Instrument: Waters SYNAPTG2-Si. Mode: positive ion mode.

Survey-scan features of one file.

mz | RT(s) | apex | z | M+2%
378.133 | 488 | 2.2e3 | - | -
285.132 | 488 | 1.4e3 | - | -
377.747 | 489 | 3.9e3 | - | -
252.952 | 489 | 3.5e3 | - | -
238.937 | 489 | 2.5e3 | - | -
216.976 | 489 | 1.6e3 | - | -
190.097 | 491 | 5.2e3 | - | -
449.970 | 491 | 4.0e3 | - | -
417.496 | 491 | 2.1e3 | - | -
429.173 | 492 | 5.9e3 | - | -
458.692 | 492 | 4.3e3 | 2 | -
474.704 | 492 | 3.1e3 | 2 | -
598.042 | 492 | 2.9e3 | - | -
309.129 | 492 | 2.8e3 | - | -
335.108 | 492 | 1.6e3 | - | -
546.225 | 492 | 1.6e3 | - | -
551.090 | 492 | 1.5e3 | - | -
548.096 | 493 | 8.5e3 | 1 | 77
334.296 | 493 | 5.5e3 | - | -
593.051 | 493 | 2.6e3 | - | -
438.970 | 493 | 1.7e3 | - | -
552.089 | 493 | 1.5e3 | - | -
568.049 | 493 | 1.5e3 | - | -
547.097 | 493 | 1.5e3 | - | -
229.075 | 494 | 2.3e3 | - | -
447.051 | 494 | 2.1e3 | - | -
532.078 | 494 | 1.3e3 | - | -
325.228 | 495 | 5.7e3 | - | -
185.116 | 495 | 3.1e3 | - | -
341.245 | 495 | 2.3e3 | - | -
551.042 | 495 | 1.7e3 | - | -
445.206 | 495 | 1.3e3 | - | -
456.078 | 495 | 1.3e3 | - | -
249.202 | 496 | 5.7e3 | - | -
494.066 | 496 | 3.9e3 | - | -
440.250 | 496 | 2.1e3 | - | -
371.166 | 496 | 1.4e3 | - | -
413.171 | 496 | 1.2e3 | - | -
367.135 | 497 | 8.6e3 | - | -
504.976 | 497 | 3.1e3 | - | -
359.167 | 497 | 2.4e3 | - | -
365.078 | 497 | 2.3e3 | - | -
547.028 | 497 | 1.6e3 | - | -
208.096 | 498 | 6.8e3 | - | -
450.017 | 498 | 6.4e3 | - | -
240.158 | 498 | 3.1e3 | - | -
447.069 | 498 | 3.0e3 | 2 | -
448.068 | 498 | 2.8e3 | - | -
321.168 | 498 | 2.5e3 | - | -
454.975 | 498 | 2.2e3 | - | -
486.057 | 498 | 1.9e3 | - | -
514.989 | 498 | 1.8e3 | - | -
273.169 | 499 | 1.2e4 | - | -
153.091 | 499 | 9.8e3 | - | -
452.015 | 499 | 5.2e3 | - | -
357.073 | 499 | 5.2e3 | - | -
378.578 | 499 | 4.7e3 | - | -
356.074 | 499 | 4.4e3 | 2 | -
309.224 | 499 | 4.2e3 | - | -
379.076 | 499 | 4.0e3 | 2 | -
347.185 | 499 | 2.8e3 | - | -
466.178 | 499 | 2.2e3 | - | -
417.157 | 499 | 1.5e3 | - | -
516.066 | 500 | 6.9e3 | 1 | 90
378.078 | 500 | 5.6e3 | - | -
471.306 | 500 | 3.7e3 | - | -
317.192 | 500 | 2.9e3 | - | -
377.579 | 500 | 2.3e3 | - | -
477.556 | 500 | 2.2e3 | - | -
429.208 | 500 | 2.2e3 | - | -
337.164 | 500 | 2.2e3 | - | -
363.178 | 500 | 1.7e3 | - | -
487.062 | 500 | 1.7e3 | - | -
395.063 | 500 | 1.7e3 | - | -
530.077 | 500 | 1.7e3 | - | -
386.084 | 500 | 1.5e3 | - | -
579.290 | 500 | 1.4e3 | - | -
259.131 | 501 | 6.3e3 | - | -
504.087 | 501 | 5.1e3 | 1 | 80
343.173 | 501 | 4.0e3 | - | -
455.227 | 501 | 3.0e3 | - | -
409.219 | 501 | 2.6e3 | - | -
478.053 | 501 | 2.6e3 | - | -
417.212 | 501 | 2.5e3 | - | -
385.086 | 501 | 2.1e3 | - | -
437.216 | 501 | 1.9e3 | - | -
447.166 | 501 | 1.8e3 | - | -
201.127 | 501 | 1.7e3 | - | -
479.053 | 501 | 1.4e3 | - | -
423.501 | 502 | 1.2e4 | 3 | -
415.236 | 502 | 3.9e3 | - | -
457.127 | 502 | 3.2e3 | - | -
295.151 | 502 | 3.2e3 | - | -
297.132 | 502 | 2.9e3 | - | -
421.223 | 502 | 2.8e3 | - | -
439.226 | 502 | 2.8e3 | - | -
307.154 | 502 | 2.6e3 | - | -
429.507 | 502 | 2.4e3 | - | -
397.181 | 502 | 2.0e3 | - | -
301.166 | 502 | 2.0e3 | - | -
